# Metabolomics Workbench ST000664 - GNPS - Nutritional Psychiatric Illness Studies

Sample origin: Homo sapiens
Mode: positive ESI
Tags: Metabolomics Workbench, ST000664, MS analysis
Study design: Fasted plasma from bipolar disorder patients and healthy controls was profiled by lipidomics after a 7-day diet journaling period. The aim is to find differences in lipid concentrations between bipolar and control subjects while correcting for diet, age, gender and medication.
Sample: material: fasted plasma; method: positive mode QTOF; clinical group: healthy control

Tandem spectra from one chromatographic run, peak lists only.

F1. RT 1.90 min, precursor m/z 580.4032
m/z (Th) | 184.073 | 504.343 | 522.355 | 580.406
norm. int. | 12 | 7 | 100 | 16

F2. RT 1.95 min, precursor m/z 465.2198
m/z (Th) | 119.087 | 131.084 | 165.041 | 167.063 | 197.072 | 205.105 | 209.132 | 220.126 | 222.148 | 223.147 | 223.160 | 225.069 | 235.150 | 237.166 | 281.111 | 299.114 | 313.134 | 331.144 | 394.333 | 402.330 | 405.173 | 412.326 | 429.357 | 430.334 | 447.332 | 447.360 | 448.350 | 465.224
norm. int. | 12 | 10 | 5 | 4 | 14 | 7 | 5 | 39 | 5 | 14 | 5 | 15 | 100 | 38 | 17 | 17 | 6 | 41 | 6 | 5 | 18 | 8 | 7 | 17 | 5 | 8 | 14 | 28

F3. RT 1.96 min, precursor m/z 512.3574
m/z (Th) | 89.060 | 104.112 | 133.086 | 184.074 | 185.076 | 186.079 | 258.113 | 279.240 | 283.171 | 317.250 | 327.202 | 393.372 | 417.381 | 423.356 | 431.385 | 441.375 | 449.402 | 459.385 | 477.392 | 480.341 | 494.349 | 495.402 | 512.360
norm. int. | 2 | 2 | 5 | 24 | 13 | 9 | 2 | 3 | 4 | 3 | 16 | 3 | 2 | 3 | 14 | 15 | 3 | 27 | 33 | 2 | 9 | 47 | 100

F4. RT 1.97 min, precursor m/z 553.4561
m/z (Th) | 59.062 | 234.251 | 236.142 | 319.195 | 332.152 | 357.308 | 371.237 | 493.159 | 493.318 | 493.341 | 495.338 | 499.444 | 512.307 | 517.404 | 517.434 | 518.393 | 518.424 | 535.405 | 536.398 | 553.456
norm. int. | 26 | 1 | 4 | 2 | 2 | 2 | 2 | 1 | 10 | 2 | 3 | 2 | 2 | 2 | 2 | 2 | 3 | 8 | 14 | 100

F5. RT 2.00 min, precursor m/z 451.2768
m/z (Th) | 59.063 | 390.969 | 415.347 | 416.328
norm. int. | 100 | 50 | 40 | 7

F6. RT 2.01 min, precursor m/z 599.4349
m/z (Th) | 59.063 | 319.194 | 337.203 | 599.439
norm. int. | 13 | 100 | 10 | 65

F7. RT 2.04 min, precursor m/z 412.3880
m/z (Th) | 59.062 | 100.114 | 217.017 | 218.019 | 232.984 | 293.005 | 352.053 | 377.344 | 412.389
norm. int. | 89 | 8 | 16 | 9 | 10 | 22 | 6 | 4 | 100

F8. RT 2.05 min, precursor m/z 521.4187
m/z (Th) | 69.069 | 104.110 | 184.066 | 263.198 | 391.353 | 401.192 | 405.356 | 449.373 | 467.385 | 467.402 | 473.268 | 485.403 | 503.406 | 510.345 | 510.356 | 521.416
norm. int. | 4 | 4 | 5 | 4 | 4 | 34 | 5 | 15 | 10 | 13 | 15 | 17 | 100 | 13 | 8 | 69

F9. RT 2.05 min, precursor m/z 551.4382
m/z (Th) | 59.064 | 119.085 | 120.091 | 133.063 | 195.032 | 238.179 | 310.138 | 319.193 | 357.338 | 491.214 | 491.271 | 515.433 | 515.454 | 516.419 | 533.439 | 534.287 | 551.441
norm. int. | 16 | 7 | 7 | 6 | 9 | 2 | 10 | 4 | 15 | 2 | 7 | 5 | 8 | 8 | 23 | 38 | 100

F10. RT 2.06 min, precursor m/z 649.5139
m/z (Th) | 59.063 | 184.078 | 195.032 | 369.204 | 455.381 | 533.341 | 543.294 | 589.263 | 591.461 | 649.506
norm. int. | 8 | 3 | 1 | 14 | 6 | 7 | 2 | 10 | 9 | 100

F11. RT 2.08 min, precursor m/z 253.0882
m/z (Th) | 59.063 | 116.968 | 134.979 | 195.036 | 253.089
norm. int. | 42 | 68 | 5 | 100 | 8

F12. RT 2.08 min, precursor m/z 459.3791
m/z (Th) | 59.063 | 95.089 | 303.208 | 338.977 | 402.073 | 418.108 | 441.338 | 459.376
norm. int. | 30 | 2 | 8 | 13 | 7 | 5 | 4 | 100

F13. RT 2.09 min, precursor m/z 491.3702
m/z (Th) | 59.063 | 195.031 | 211.128 | 211.139 | 211.153 | 239.161 | 297.238 | 303.235 | 359.184 | 379.171 | 435.223 | 473.359 | 473.380 | 491.369
norm. int. | 2 | 5 | 11 | 5 | 3 | 10 | 11 | 11 | 5 | 3 | 6 | 4 | 9 | 100

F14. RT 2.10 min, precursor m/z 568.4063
m/z (Th) | 184.072 | 374.303 | 492.349 | 510.353 | 568.403
norm. int. | 14 | 4 | 6 | 100 | 9

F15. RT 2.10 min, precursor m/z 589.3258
m/z (Th) | 59.063 | 201.043 | 263.132 | 339.255 | 395.065 | 395.081 | 485.176 | 529.323 | 531.261 | 531.285 | 587.439 | 589.325
norm. int. | 10 | 1 | 1 | 1 | 1 | 1 | 1 | 1 | 1 | 1 | 2 | 100

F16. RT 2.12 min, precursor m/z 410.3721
m/z (Th) | 59.063 | 149.022 | 393.225 | 410.374
norm. int. | 47 | 14 | 4 | 100

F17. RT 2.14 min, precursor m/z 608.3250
m/z (Th) | 100.114 | 104.106 | 162.947 | 184.070 | 277.215 | 279.234 | 295.229 | 309.214 | 401.345 | 433.198 | 433.214 | 445.197 | 445.210 | 449.332 | 463.213 | 488.316 | 489.228 | 492.273 | 537.426 | 545.437 | 548.302 | 555.433 | 555.456 | 573.447 | 591.358 | 591.461 | 606.427 | 608.321
norm. int. | 3 | 5 | 2 | 1 | 2 | 6 | 1 | 1 | 1 | 3 | 1 | 1 | 2 | 1 | 1 | 1 | 4 | 5 | 2 | 2 | 7 | 3 | 2 | 14 | 1 | 14 | 3 | 100

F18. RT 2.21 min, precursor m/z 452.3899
m/z (Th) | 89.061 | 95.089 | 133.085 | 151.098 | 177.114 | 195.118 | 217.152 | 239.147 | 305.268 | 333.279 | 336.287 | 353.319 | 371.329 | 381.316 | 389.335 | 391.342 | 399.326 | 417.336 | 435.356 | 452.396
norm. int. | 6 | 8 | 10 | 5 | 4 | 8 | 7 | 84 | 8 | 8 | 4 | 25 | 6 | 14 | 29 | 4 | 83 | 100 | 66 | 58

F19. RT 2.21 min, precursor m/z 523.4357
m/z (Th) | 59.063 | 86.097 | 104.105 | 105.114 | 115.040 | 124.995 | 184.073 | 185.078 | 279.220 | 469.397 | 487.397 | 505.345 | 505.417 | 505.437 | 523.428
norm. int. | 16 | 5 | 14 | 3 | 3 | 3 | 57 | 9 | 3 | 38 | 8 | 18 | 35 | 15 | 100

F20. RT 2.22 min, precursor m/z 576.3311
m/z (Th) | 119.086 | 133.065 | 263.130 | 397.205 | 411.186 | 531.272 | 576.331
norm. int. | 26 | 9 | 10 | 13 | 7 | 66 | 100

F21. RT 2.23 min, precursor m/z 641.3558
m/z (Th) | 111.092 | 195.040 | 217.024 | 221.091 | 531.263 | 581.349 | 641.361
norm. int. | 100 | 12 | 6 | 6 | 20 | 12 | 97

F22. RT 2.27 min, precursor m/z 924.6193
m/z (Th) | 195.123 | 377.327 | 394.352 | 531.271 | 924.611
norm. int. | 33 | 63 | 100 | 5 | 11

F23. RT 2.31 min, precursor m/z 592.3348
m/z (Th) | 59.063 | 279.231 | 295.194 | 313.207 | 340.252 | 449.363 | 461.364 | 521.429 | 532.353 | 534.351 | 539.446 | 551.433 | 557.454 | 574.452 | 575.469 | 592.338
norm. int. | 16 | 10 | 33 | 6 | 4 | 3 | 6 | 5 | 3 | 4 | 9 | 28 | 60 | 3 | 29 | 100

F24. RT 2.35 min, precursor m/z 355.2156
m/z (Th) | 295.194 | 313.205 | 355.216
norm. int. | 100 | 17 | 9

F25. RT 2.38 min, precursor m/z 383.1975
m/z (Th) | 57.075 | 81.069 | 83.051 | 91.056 | 115.074 | 119.085 | 147.079 | 147.119 | 197.132 | 211.049 | 215.083 | 267.111 | 301.211 | 323.170 | 325.295 | 327.130 | 327.146 | 383.197
norm. int. | 1 | 1 | 1 | 2 | 1 | 20 | 3 | 1 | 1 | 2 | 2 | 1 | 7 | 1 | 1 | 2 | 1 | 100

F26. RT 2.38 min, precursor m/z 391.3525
m/z (Th) | 59.063 | 95.090 | 113.132 | 116.967 | 149.024 | 167.035 | 195.032 | 195.040 | 196.035 | 197.040 | 279.159 | 295.196 | 330.946 | 331.050 | 391.356
norm. int. | 48 | 3 | 3 | 5 | 56 | 3 | 3 | 3 | 5 | 11 | 4 | 2 | 3 | 4 | 100

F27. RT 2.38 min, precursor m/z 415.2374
m/z (Th) | 119.087 | 295.194 | 296.202 | 313.207 | 355.217 | 373.251
norm. int. | 5 | 100 | 5 | 21 | 29 | 4

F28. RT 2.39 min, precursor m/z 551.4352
m/z (Th) | 59.063 | 119.086 | 120.090 | 133.067 | 184.075 | 237.164 | 238.164 | 238.173 | 251.133 | 295.195 | 309.133 | 310.134 | 313.205 | 356.284 | 357.293 | 399.199 | 413.209 | 414.202 | 491.228 | 534.255 | 534.291 | 551.439
norm. int. | 14 | 32 | 17 | 4 | 5 | 12 | 7 | 5 | 5 | 56 | 13 | 13 | 18 | 11 | 7 | 6 | 6 | 6 | 6 | 6 | 100 | 90

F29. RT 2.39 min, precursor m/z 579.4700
m/z (Th) | 59.063 | 119.086 | 301.215 | 355.219 | 377.368 | 385.207 | 417.381 | 421.274 | 519.215 | 524.364 | 534.309 | 543.470 | 544.449 | 561.480 | 561.505 | 579.478
norm. int. | 9 | 4 | 19 | 4 | 4 | 5 | 3 | 5 | 8 | 6 | 12 | 6 | 5 | 52 | 6 | 100

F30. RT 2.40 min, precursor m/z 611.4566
m/z (Th) | 185.114 | 277.211 | 279.229 | 280.237 | 295.195 | 295.227 | 296.221 | 297.255 | 313.206 | 313.249 | 316.263 | 374.351 | 392.351 | 403.357 | 404.360 | 462.371 | 464.345 | 522.440 | 524.357 | 540.441 | 551.436 | 558.455 | 569.456 | 576.469 | 593.456 | 594.481
norm. int. | 6 | 6 | 18 | 25 | 33 | 5 | 5 | 4 | 11 | 4 | 7 | 4 | 5 | 6 | 20 | 6 | 5 | 6 | 8 | 14 | 31 | 45 | 8 | 100 | 4 | 83

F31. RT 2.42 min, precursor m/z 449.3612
m/z (Th) | 59.063 | 116.961 | 195.038 | 255.275 | 389.337 | 403.354 | 413.324 | 431.353 | 431.381 | 449.359
norm. int. | 13 | 2 | 23 | 4 | 3 | 13 | 5 | 15 | 2 | 100

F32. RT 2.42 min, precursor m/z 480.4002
m/z (Th) | 121.103 | 145.098 | 149.048 | 195.033 | 207.032 | 223.066 | 225.039 | 265.020 | 279.224 | 279.238 | 281.052 | 297.081 | 319.267 | 321.274 | 339.282 | 355.061 | 355.079 | 371.102 | 399.345 | 399.354 | 403.346 | 417.371 | 427.358 | 445.369 | 463.131 | 463.363 | 463.390 | 480.403
norm. int. | 7 | 9 | 17 | 13 | 29 | 66 | 9 | 26 | 11 | 10 | 68 | 35 | 7 | 9 | 7 | 22 | 12 | 34 | 5 | 12 | 20 | 100 | 52 | 88 | 53 | 36 | 16 | 45

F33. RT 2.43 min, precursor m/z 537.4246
m/z (Th) | 59.061 | 195.034 | 259.058 | 277.215 | 279.221 | 348.303 | 377.089 | 384.301 | 419.306 | 484.386 | 502.373 | 502.394 | 502.418 | 519.406 | 520.403 | 520.426 | 537.420
norm. int. | 10 | 31 | 10 | 26 | 5 | 18 | 24 | 18 | 48 | 14 | 14 | 21 | 14 | 7 | 100 | 14 | 62

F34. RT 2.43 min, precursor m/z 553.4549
m/z (Th) | 59.062 | 195.031 | 419.167 | 419.195 | 553.448
norm. int. | 42 | 6 | 4 | 9 | 100

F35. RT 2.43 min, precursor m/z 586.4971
m/z (Th) | 89.059 | 90.063 | 133.085 | 134.089 | 177.114 | 178.118 | 235.206 | 245.226 | 263.227 | 271.230 | 279.232 | 281.250 | 289.240 | 297.245 | 299.250 | 317.268 | 371.225 | 372.232 | 373.236 | 487.457 | 515.422 | 515.442 | 528.380 | 533.463 | 546.350 | 551.452 | 551.470 | 569.457
norm. int. | 14 | 7 | 28 | 8 | 14 | 11 | 10 | 7 | 12 | 7 | 30 | 23 | 20 | 20 | 7 | 15 | 33 | 64 | 100 | 9 | 8 | 15 | 16 | 9 | 11 | 8 | 22 | 47

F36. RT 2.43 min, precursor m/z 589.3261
m/z (Th) | 59.063 | 393.200 | 395.071 | 426.986 | 487.285 | 531.276 | 546.361 | 587.447 | 589.325
norm. int. | 14 | 1 | 3 | 1 | 1 | 2 | 2 | 2 | 100

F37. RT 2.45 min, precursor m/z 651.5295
m/z (Th) | 59.063 | 184.072 | 185.077 | 457.331 | 547.364 | 593.474 | 651.528
norm. int. | 12 | 13 | 2 | 2 | 1 | 8 | 100

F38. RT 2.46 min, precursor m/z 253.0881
m/z (Th) | 59.063 | 116.968 | 134.979 | 195.036 | 253.088
norm. int. | 43 | 80 | 6 | 100 | 11

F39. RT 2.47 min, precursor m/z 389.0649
m/z (Th) | 116.967 | 134.978 | 195.036 | 371.054 | 389.066
norm. int. | 32 | 4 | 100 | 22 | 7

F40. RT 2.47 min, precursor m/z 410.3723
m/z (Th) | 57.071 | 59.062 | 115.074 | 149.023 | 167.035 | 196.040 | 217.010 | 217.021 | 261.149 | 265.807 | 279.154 | 375.212 | 375.322 | 393.228 | 393.313 | 393.349 | 410.378
norm. int. | 3 | 35 | 3 | 54 | 7 | 4 | 3 | 6 | 7 | 4 | 9 | 6 | 3 | 23 | 11 | 4 | 100

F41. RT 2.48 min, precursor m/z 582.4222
m/z (Th) | 184.073 | 506.359 | 524.369 | 582.421
norm. int. | 12 | 8 | 100 | 12

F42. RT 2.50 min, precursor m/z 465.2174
m/z (Th) | 119.086 | 129.074 | 131.085 | 195.037 | 195.118 | 197.075 | 211.049 | 220.127 | 223.148 | 235.148 | 237.158 | 271.206 | 281.108 | 299.126 | 313.138 | 331.150 | 361.195 | 361.217 | 391.284 | 405.222
norm. int. | 13 | 7 | 5 | 13 | 4 | 4 | 7 | 65 | 44 | 97 | 34 | 5 | 8 | 8 | 11 | 100 | 15 | 15 | 13 | 14

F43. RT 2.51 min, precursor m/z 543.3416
m/z (Th) | 104.107 | 133.083 | 134.084 | 162.945 | 184.072 | 217.019 | 240.087 | 316.947 | 323.233 | 329.199 | 330.215 | 341.306 | 379.265 | 395.185 | 447.217 | 459.213 | 459.229 | 477.224 | 483.179 | 503.243 | 506.296 | 506.359 | 508.417 | 513.801 | 513.825 | 514.323 | 526.438 | 543.344
norm. int. | 7 | 1 | 1 | 2 | 2 | 2 | 1 | 1 | 1 | 2 | 3 | 2 | 2 | 1 | 4 | 2 | 1 | 4 | 3 | 2 | 4 | 11 | 2 | 4 | 3 | 1 | 2 | 100

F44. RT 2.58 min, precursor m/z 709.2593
m/z (Th) | 232.984 | 324.906 | 427.011 | 445.018 | 709.266
norm. int. | 5 | 10 | 100 | 17 | 100

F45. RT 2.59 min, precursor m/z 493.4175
m/z (Th) | 59.062 | 251.045 | 307.117 | 308.119 | 363.165 | 364.173 | 420.248 | 420.263 | 439.355 | 457.347 | 476.299 | 493.417
norm. int. | 8 | 4 | 5 | 5 | 4 | 17 | 3 | 7 | 3 | 5 | 30 | 100

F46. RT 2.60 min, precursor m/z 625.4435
m/z (Th) | 59.062 | 104.106 | 195.040 | 237.082 | 239.000 | 343.201 | 423.255 | 431.109 | 503.162 | 506.363 | 526.371 | 563.319 | 563.386 | 590.440 | 608.454 | 617.472 | 625.445
norm. int. | 1 | 4 | 3 | 5 | 1 | 6 | 3 | 4 | 1 | 2 | 2 | 2 | 1 | 3 | 3 | 4 | 100

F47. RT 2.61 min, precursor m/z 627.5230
m/z (Th) | 59.063 | 195.035 | 217.010 | 237.082 | 433.343 | 505.155 | 556.451 | 592.493 | 610.474 | 627.525
norm. int. | 20 | 27 | 8 | 6 | 29 | 8 | 18 | 18 | 23 | 100

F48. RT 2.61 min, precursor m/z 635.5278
m/z (Th) | 59.063 | 184.068 | 195.036 | 232.987 | 293.005 | 305.899 | 353.039 | 353.269 | 353.296 | 355.210 | 355.232 | 373.232 | 383.302 | 441.312 | 441.336 | 473.367 | 515.241 | 515.318 | 516.244 | 538.454 | 553.273 | 573.299 | 600.405 | 617.444 | 618.358 | 618.447 | 618.495 | 635.531
norm. int. | 11 | 3 | 7 | 1 | 3 | 1 | 1 | 15 | 3 | 3 | 2 | 2 | 2 | 2 | 2 | 3 | 18 | 2 | 2 | 1 | 1 | 2 | 2 | 4 | 2 | 1 | 2 | 100

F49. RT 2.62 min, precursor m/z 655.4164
m/z (Th) | 526.182 | 581.241 | 582.244 | 638.308
norm. int. | 9 | 6 | 39 | 100

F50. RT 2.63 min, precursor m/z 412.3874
m/z (Th) | 59.064 | 100.112 | 148.890 | 217.018 | 218.024 | 232.984 | 292.997 | 293.008 | 311.216 | 352.034 | 352.323 | 353.271 | 412.388
norm. int. | 52 | 7 | 3 | 28 | 28 | 10 | 3 | 10 | 3 | 3 | 3 | 9 | 100

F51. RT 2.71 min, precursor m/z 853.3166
m/z (Th) | 217.018 | 659.285 | 735.269 | 853.313
norm. int. | 28 | 57 | 3 | 100
